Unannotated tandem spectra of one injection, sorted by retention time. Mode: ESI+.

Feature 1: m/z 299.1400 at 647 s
peaks = {271.228: 100, 284.194: 29, 240.172: 18, 254.195: 18, 282.195: 17, 239.181: 15, 257.196: 14, 255.219: 13, 226.162: 10, 281.244: 10, 256.183: 7, 238.216: 7, 272.201: 7, 211.137: 6}

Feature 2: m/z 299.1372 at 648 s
peaks = {271.211: 100, 284.171: 26, 240.149: 19, 254.171: 18, 239.144: 16, 282.184: 16, 255.199: 15, 257.194: 15, 226.143: 10, 272.212: 9, 281.202: 9, 238.178: 8, 198.124: 7, 253.207: 6}

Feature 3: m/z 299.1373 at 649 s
peaks = {271.218: 100, 284.173: 27, 240.173: 20, 239.161: 19, 254.197: 16, 255.221: 15, 282.196: 15, 257.167: 14, 226.147: 13, 281.230: 10, 272.189: 8, 238.193: 8, 225.142: 8, 212.136: 7}

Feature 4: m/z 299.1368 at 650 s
peaks = {271.202: 100, 284.195: 30, 240.179: 23, 257.180: 19, 239.172: 18, 254.171: 17, 255.203: 17, 226.133: 15, 282.200: 15, 272.199: 13, 281.255: 12, 212.137: 7, 198.078: 7, 256.209: 7}

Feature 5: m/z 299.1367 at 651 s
peaks = {271.208: 100, 284.162: 27, 240.155: 22, 255.195: 17, 257.171: 17, 254.140: 16, 239.164: 16, 282.164: 14, 272.181: 13, 226.125: 12, 281.230: 11, 238.145: 8, 256.177: 7, 212.133: 7}

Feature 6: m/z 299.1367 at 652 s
peaks = {271.213: 100, 284.193: 26, 240.172: 24, 239.151: 19, 255.209: 18, 254.174: 18, 257.203: 17, 282.142: 15, 226.146: 13, 272.223: 13, 281.213: 11, 212.209: 8, 256.169: 8, 238.169: 7}

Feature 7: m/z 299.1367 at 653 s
peaks = {271.192: 100, 284.203: 26, 240.172: 20, 257.208: 18, 255.194: 17, 254.169: 17, 239.159: 16, 282.189: 15, 226.127: 14, 272.184: 10, 281.245: 10, 256.182: 7, 212.145: 7, 225.136: 7}

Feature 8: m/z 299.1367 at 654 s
peaks = {271.207: 100, 284.152: 28, 239.177: 21, 240.153: 19, 255.224: 18, 257.177: 16, 272.190: 15, 254.198: 15, 282.189: 14, 226.154: 12, 281.217: 11, 212.129: 8, 256.206: 7, 198.109: 7}

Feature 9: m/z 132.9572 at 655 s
peaks = {105.069: 100, 88.976: 78, 101.002: 61, 87.025: 9, 106.128: 7, 91.123: 5}

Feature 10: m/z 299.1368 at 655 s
peaks = {271.194: 100, 284.168: 29, 240.177: 22, 239.164: 17, 255.176: 17, 257.150: 16, 282.198: 16, 254.161: 14, 281.251: 14, 226.129: 13, 272.191: 12, 212.112: 7, 256.213: 7, 238.162: 7}

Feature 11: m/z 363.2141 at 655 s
peaks = {327.292: 100, 309.299: 59, 345.268: 53, 267.270: 31, 297.283: 20, 291.284: 18, 281.222: 16, 269.264: 15, 121.125: 12, 249.253: 9, 251.237: 8, 279.252: 8, 241.179: 8, 285.340: 7}

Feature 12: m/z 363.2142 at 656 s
peaks = {327.301: 100, 309.296: 62, 345.312: 55, 267.279: 29, 297.289: 20, 281.262: 18, 291.262: 17, 269.251: 14, 121.103: 12, 249.220: 9, 279.254: 9, 241.210: 9, 251.221: 8, 299.309: 7}

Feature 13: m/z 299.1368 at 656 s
peaks = {271.228: 100, 284.207: 25, 240.195: 23, 239.211: 20, 255.213: 18, 254.212: 17, 282.203: 17, 257.207: 17, 281.271: 14, 272.242: 14, 226.175: 13, 212.177: 8, 256.219: 8, 238.185: 7}

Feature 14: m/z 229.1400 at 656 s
peaks = {211.168: 100, 147.068: 47, 129.052: 34, 197.136: 10, 201.080: 8, 187.094: 8, 111.052: 8, 183.119: 8, 193.101: 6, 212.202: 6, 83.050: 6, 141.118: 5, 173.151: 5, 194.144: 5}

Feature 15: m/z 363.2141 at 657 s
peaks = {327.320: 100, 309.288: 57, 345.290: 56, 267.252: 30, 297.277: 20, 291.260: 16, 281.263: 15, 269.255: 15, 121.085: 11, 251.249: 9, 241.224: 8, 279.229: 8, 315.322: 7, 249.242: 7}

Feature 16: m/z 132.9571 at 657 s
peaks = {105.099: 100, 88.958: 63, 101.026: 45, 86.983: 6, 93.078: 5}

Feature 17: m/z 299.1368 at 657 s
peaks = {271.223: 100, 284.208: 31, 240.181: 21, 239.179: 19, 257.230: 17, 255.215: 16, 254.179: 15, 282.207: 14, 281.233: 13, 226.137: 13, 272.192: 12, 238.163: 8, 256.204: 8, 212.132: 7}

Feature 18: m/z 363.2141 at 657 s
peaks = {327.322: 100, 309.301: 62, 345.338: 58, 267.290: 30, 297.273: 24, 291.322: 19, 269.270: 16, 281.306: 15, 121.128: 13, 241.255: 10, 279.296: 9, 315.353: 8, 249.218: 7, 285.274: 7}

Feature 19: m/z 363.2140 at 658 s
peaks = {327.311: 100, 309.270: 60, 345.308: 56, 267.247: 28, 297.263: 21, 291.249: 17, 269.251: 15, 281.247: 15, 121.087: 13, 251.270: 9, 249.235: 8, 279.284: 8, 315.308: 8, 241.193: 7}

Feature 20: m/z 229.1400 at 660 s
peaks = {211.138: 100, 147.046: 54, 129.061: 38, 197.108: 14, 201.098: 10, 187.183: 9, 212.227: 8, 193.114: 6, 183.069: 5, 194.210: 5, 199.075: 4, 141.168: 4, 117.138: 4, 111.084: 4}

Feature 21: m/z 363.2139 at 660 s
peaks = {327.296: 100, 309.277: 62, 345.320: 59, 267.237: 29, 297.257: 22, 291.273: 18, 269.269: 15, 281.284: 15, 121.116: 13, 279.261: 9, 249.243: 9, 251.241: 8, 285.293: 8, 241.199: 8}

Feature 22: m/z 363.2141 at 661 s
peaks = {327.328: 100, 345.364: 61, 267.300: 31, 297.352: 22, 291.315: 18, 269.291: 16, 281.315: 15, 121.146: 12, 249.235: 9, 241.253: 9, 251.264: 8, 279.296: 8, 299.322: 7, 315.335: 7}

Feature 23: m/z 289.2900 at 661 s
peaks = {106.110: 100, 88.090: 32, 271.321: 20, 107.100: 11, 102.130: 9, 89.096: 3}

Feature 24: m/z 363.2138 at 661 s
peaks = {327.317: 100, 309.293: 66, 345.335: 58, 267.286: 31, 297.289: 25, 291.312: 18, 281.269: 16, 269.264: 16, 121.136: 12, 241.243: 9, 249.279: 9, 251.238: 8, 279.278: 7, 315.285: 7}

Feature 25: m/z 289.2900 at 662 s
peaks = {88.123: 100, 107.112: 25, 89.081: 12}

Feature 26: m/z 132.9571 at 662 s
peaks = {105.124: 100, 88.953: 65, 101.034: 53, 88.028: 7, 87.098: 6, 91.126: 5}

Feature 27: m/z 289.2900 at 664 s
peaks = {270.392: 100, 106.134: 60, 271.382: 54, 88.130: 23, 102.166: 13, 107.143: 10, 244.357: 8, 245.348: 4, 89.130: 3}

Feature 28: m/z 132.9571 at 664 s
peaks = {105.100: 100, 88.959: 62, 101.059: 56, 87.099: 9, 88.102: 4, 93.053: 4}

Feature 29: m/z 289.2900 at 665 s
peaks = {106.128: 100, 88.118: 37, 102.129: 18, 107.122: 15, 89.101: 6}

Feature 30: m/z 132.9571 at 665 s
peaks = {105.108: 100, 89.022: 69, 101.027: 57, 91.118: 9, 87.089: 5, 88.104: 4, 93.130: 3}

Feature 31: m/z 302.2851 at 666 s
peaks = {201.135: 100, 132.096: 77, 285.245: 64, 202.172: 42, 104.084: 27, 183.149: 22, 246.226: 19, 131.146: 18, 173.130: 15, 158.130: 11, 228.225: 11, 103.086: 10, 176.153: 8, 150.141: 7}

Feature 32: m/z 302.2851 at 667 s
peaks = {201.163: 100, 132.104: 84, 285.237: 51, 202.148: 42, 104.083: 27, 183.142: 22, 131.080: 20, 246.270: 17, 158.128: 12, 103.102: 11, 173.128: 11, 228.209: 10, 176.215: 7, 150.181: 6}

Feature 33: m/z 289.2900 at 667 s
peaks = {270.340: 100, 106.120: 61, 271.323: 37, 88.073: 21, 102.106: 12, 107.104: 8, 244.282: 7}

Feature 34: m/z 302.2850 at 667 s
peaks = {201.125: 100, 132.076: 84, 285.249: 44, 202.137: 38, 104.078: 29, 183.178: 23, 131.124: 17, 246.278: 15, 173.124: 12, 158.123: 11, 103.097: 11, 228.233: 8, 176.152: 7, 150.141: 6}

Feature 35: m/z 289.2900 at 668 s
peaks = {106.141: 100, 88.119: 41, 107.101: 7}

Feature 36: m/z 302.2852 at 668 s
peaks = {201.177: 100, 132.110: 85, 285.258: 41, 202.154: 37, 104.090: 29, 183.168: 22, 131.134: 19, 246.268: 15, 173.149: 13, 158.173: 12, 103.095: 9, 176.137: 8, 150.140: 7, 155.120: 5}

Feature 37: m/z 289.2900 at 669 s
peaks = {106.108: 100, 88.113: 41, 102.119: 21, 107.104: 10, 89.121: 3}

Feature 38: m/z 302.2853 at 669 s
peaks = {201.149: 100, 132.145: 82, 202.149: 42, 285.264: 38, 104.099: 27, 183.142: 22, 131.114: 20, 246.285: 16, 173.225: 13, 158.145: 12, 103.091: 9, 176.118: 9, 228.241: 7, 150.142: 7}

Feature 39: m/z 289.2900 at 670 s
peaks = {106.131: 100, 88.117: 38, 102.142: 19, 107.115: 12}

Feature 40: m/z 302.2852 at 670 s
peaks = {201.161: 100, 132.085: 83, 202.140: 42, 285.243: 39, 104.098: 29, 183.147: 22, 131.119: 20, 246.284: 15, 158.146: 12, 173.123: 11, 284.357: 11, 176.165: 11, 103.114: 10, 150.191: 6}

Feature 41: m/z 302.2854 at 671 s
peaks = {201.161: 100, 132.117: 86, 202.159: 45, 285.278: 38, 104.100: 30, 183.155: 22, 131.136: 21, 246.259: 19, 173.121: 11, 158.165: 11, 103.103: 11, 150.196: 8, 284.325: 8, 228.263: 8}

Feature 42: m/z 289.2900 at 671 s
peaks = {270.333: 100, 106.137: 56, 88.111: 22, 271.323: 21, 102.128: 11, 244.291: 7, 107.109: 5}

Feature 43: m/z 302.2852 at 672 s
peaks = {201.151: 100, 132.111: 83, 202.169: 44, 285.255: 32, 104.111: 28, 183.182: 22, 131.121: 21, 246.286: 16, 173.123: 14, 103.084: 12, 158.141: 11, 176.147: 9, 228.161: 8, 284.316: 8}

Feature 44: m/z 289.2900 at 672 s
peaks = {106.131: 100, 271.320: 44, 88.105: 42, 102.123: 19, 244.301: 14, 107.094: 10}

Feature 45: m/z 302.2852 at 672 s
peaks = {201.132: 100, 132.079: 94, 202.104: 43, 285.220: 34, 104.071: 30, 183.110: 23, 131.094: 21, 246.253: 17, 103.091: 13, 173.118: 13, 158.131: 12, 284.207: 11, 176.105: 9, 228.187: 9}

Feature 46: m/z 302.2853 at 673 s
peaks = {201.215: 100, 132.132: 84, 202.192: 40, 104.123: 29, 285.313: 26, 183.203: 21, 131.142: 18, 173.180: 12, 158.178: 11, 103.137: 11, 228.267: 8, 176.177: 8, 220.218: 5, 155.151: 4}

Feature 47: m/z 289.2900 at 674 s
peaks = {270.389: 100, 106.138: 47, 88.138: 21, 102.161: 11, 271.357: 9, 244.364: 7}

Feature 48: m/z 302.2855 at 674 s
peaks = {201.182: 100, 132.144: 90, 202.176: 45, 104.116: 28, 285.313: 27, 183.192: 22, 131.160: 20, 246.297: 16, 173.163: 12, 158.166: 11, 103.131: 10, 176.180: 9, 228.281: 8, 150.127: 6}

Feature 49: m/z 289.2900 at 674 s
peaks = {106.122: 100, 88.119: 43, 107.110: 9}

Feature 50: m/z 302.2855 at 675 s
peaks = {201.165: 100, 132.130: 87, 202.151: 44, 104.093: 30, 183.114: 22, 131.118: 21, 285.241: 19, 246.276: 18, 173.128: 14, 103.105: 13, 158.167: 13, 228.200: 10, 150.085: 8, 176.146: 8}

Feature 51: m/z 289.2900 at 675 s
peaks = {106.142: 100, 271.341: 31, 107.128: 5}

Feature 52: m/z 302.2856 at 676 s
peaks = {201.146: 100, 132.088: 84, 202.126: 39, 104.077: 32, 131.108: 22, 183.127: 21, 285.232: 19, 246.273: 17, 158.162: 13, 173.132: 13, 103.109: 13, 176.146: 9, 228.229: 7, 150.098: 7}

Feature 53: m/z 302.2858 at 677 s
peaks = {201.141: 100, 132.110: 84, 202.140: 41, 104.099: 30, 131.117: 23, 183.160: 21, 285.281: 19, 246.261: 17, 158.161: 14, 173.144: 14, 103.120: 12, 228.260: 9, 176.162: 8, 150.104: 7}

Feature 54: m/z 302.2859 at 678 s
peaks = {201.197: 100, 132.129: 94, 202.168: 43, 104.138: 35, 131.160: 26, 183.173: 23, 285.275: 18, 246.301: 17, 173.148: 15, 158.203: 13, 103.136: 12, 228.268: 9, 150.022: 8, 155.143: 6}

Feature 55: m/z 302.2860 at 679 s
peaks = {201.139: 100, 132.129: 92, 202.148: 42, 104.118: 33, 131.143: 25, 183.181: 23, 246.265: 15, 285.241: 15, 158.170: 14, 103.123: 14, 173.146: 14, 176.166: 10, 228.256: 9, 150.100: 7}

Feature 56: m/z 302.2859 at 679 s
peaks = {201.160: 100, 132.102: 96, 202.151: 46, 104.111: 36, 131.134: 28, 183.162: 23, 158.144: 17, 246.288: 16, 103.099: 14, 285.252: 13, 173.150: 13, 228.254: 11, 176.124: 10, 150.128: 8}

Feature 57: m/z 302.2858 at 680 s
peaks = {132.098: 100, 201.162: 92, 202.134: 42, 104.085: 34, 131.095: 24, 183.139: 22, 246.256: 17, 158.145: 15, 103.096: 15, 173.125: 13, 176.138: 10, 228.257: 9, 285.206: 9, 150.098: 8}

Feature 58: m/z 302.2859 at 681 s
peaks = {132.101: 100, 201.157: 93, 202.168: 39, 104.099: 33, 131.126: 28, 183.133: 20, 158.156: 16, 103.102: 16, 176.165: 12, 173.171: 12, 150.107: 8, 228.248: 8, 285.283: 8, 284.338: 7}

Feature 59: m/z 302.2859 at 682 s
peaks = {132.113: 100, 201.145: 79, 104.082: 37, 202.104: 36, 131.090: 28, 183.153: 17, 158.124: 16, 103.107: 13, 246.278: 13, 176.109: 12, 173.116: 11, 284.300: 10, 150.101: 8, 228.224: 7}

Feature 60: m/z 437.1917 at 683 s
peaks = {303.227: 100, 407.315: 10, 419.301: 10, 377.289: 5, 405.225: 4, 243.151: 3}

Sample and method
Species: Homo sapiens
Instrument: LTQ Orbitrap Velos (Thermo Scientific)
Study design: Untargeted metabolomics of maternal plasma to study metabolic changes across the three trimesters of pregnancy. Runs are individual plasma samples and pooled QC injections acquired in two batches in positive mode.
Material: maternal plasma
Dataset: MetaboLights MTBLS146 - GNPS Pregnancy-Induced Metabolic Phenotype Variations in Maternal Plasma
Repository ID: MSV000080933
